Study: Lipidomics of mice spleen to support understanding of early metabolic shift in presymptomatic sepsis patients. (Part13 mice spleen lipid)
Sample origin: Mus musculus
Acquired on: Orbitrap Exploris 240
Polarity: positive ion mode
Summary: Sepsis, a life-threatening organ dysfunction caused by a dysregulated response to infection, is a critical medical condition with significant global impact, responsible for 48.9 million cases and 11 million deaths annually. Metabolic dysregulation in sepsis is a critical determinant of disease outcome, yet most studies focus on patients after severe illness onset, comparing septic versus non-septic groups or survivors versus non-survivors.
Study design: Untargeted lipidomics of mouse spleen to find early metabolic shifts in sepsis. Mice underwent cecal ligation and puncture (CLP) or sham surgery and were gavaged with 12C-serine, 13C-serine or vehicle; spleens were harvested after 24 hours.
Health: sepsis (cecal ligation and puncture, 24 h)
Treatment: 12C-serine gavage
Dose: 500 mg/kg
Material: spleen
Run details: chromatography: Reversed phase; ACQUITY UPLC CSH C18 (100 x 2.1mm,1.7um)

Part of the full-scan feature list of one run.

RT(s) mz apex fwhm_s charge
573 932.205 2.0e5 7 1
574 1001.270 3.7e5 10 -
574 825.273 2.8e5 8 -
574 274.274 2.5e5 65 -
576 763.548 3.0e5 9 -
576 1000.269 3.4e5 8 -
577 776.559 1.4e6 13 -
577 1002.266 2.9e5 11 1
578 812.543 2.0e5 9 -
580 862.633 7.5e5 14 1
580 596.573 6.2e5 7 -
580 733.593 5.0e5 14 -
580 597.569 2.4e5 7 -
580 582.556 2.1e5 9 -
580 828.508 2.0e5 10 -
581 576.475 1.9e6 9 1
581 597.596 4.5e5 8 1
582 1098.013 1.1e6 7 1
582 732.590 1.1e6 14 -
582 371.241 4.1e5 43 -
582 804.488 2.1e5 16 -
582 1163.233 2.0e5 10 -
583 1370.094 2.8e5 5 1
584 830.502 3.6e5 9 1
584 1160.233 3.3e5 9 -
584 868.653 2.2e5 10 -
584 994.558 2.1e5 9 -
584 814.535 1.2e6 9 1
584 720.549 1.1e6 8 1
584 836.515 2.9e5 10 1
584 883.689 2.3e5 11 1
585 770.606 2.1e6 11 1
585 848.556 2.1e6 8 1
585 1104.171 9.4e5 9 1
585 647.458 8.8e5 7 1
585 824.556 5.8e5 10 1
585 865.641 3.3e5 10 1
585 869.653 2.7e5 8 -
585 917.557 2.5e5 9 -
585 202.653 2.0e5 9 -
586 924.271 9.6e5 11 -
586 894.555 6.9e5 8 1
586 778.575 6.4e5 14 1
586 300.145 4.8e5 338 -
586 786.696 3.7e5 13 -
586 900.571 3.5e5 8 1
586 424.778 3.3e5 9 2
586 1161.235 3.0e5 12 1
586 966.561 2.8e5 9 -
586 962.538 2.5e5 9 1
586 927.269 4.9e5 11 -
586 835.596 2.4e5 10 -
588 925.272 8.4e5 11 -
588 969.570 2.1e5 8 -
588 795.569 9.0e5 20 -
588 686.550 4.4e5 9 1
588 482.493 3.8e5 9 1
588 898.490 2.2e5 10 -
588 802.574 2.1e5 8 1
589 892.283 5.9e5 9 1
589 878.160 4.3e5 9 -
589 879.158 4.2e5 10 1
589 870.552 2.2e5 13 -
589 901.187 2.1e5 7 -
590 916.117 1.0e6 8 -
590 858.599 3.8e5 9 1
590 819.573 2.7e5 9 -
590 877.159 4.5e5 14 -
590 920.202 3.3e5 9 1
590 908.201 2.0e5 7 1
591 950.249 1.8e6 9 1
591 890.282 8.7e5 9 1
591 901.136 6.2e5 7 1
591 900.135 5.6e5 9 -
592 936.233 2.1e6 9 1
592 915.116 1.2e6 8 -
592 917.116 9.6e5 9 1
592 899.139 5.2e5 7 -
592 818.567 4.4e5 9 -
592 820.622 3.8e5 13 1
593 692.523 1.1e6 11 1
594 702.545 3.9e5 13 1
594 796.575 2.6e5 17 -
594 809.654 4.8e5 11 -
594 629.457 2.2e5 7 1
595 815.214 3.6e5 9 1
595 1072.233 2.3e5 11 1
595 850.251 3.1e5 13 1
596 1102.264 3.2e5 9 1
597 1100.266 2.7e5 11 1
599 796.621 8.7e5 19 1
602 751.547 5.9e5 13 -
602 782.608 2.4e5 13 1
603 733.623 2.9e5 13 -
604 1058.312 2.8e5 10 1
604 750.544 1.2e6 13 -
604 760.238 4.3e5 11 1
604 1002.247 3.1e5 12 1
605 768.554 5.1e5 12 1
606 762.236 2.6e5 11 1
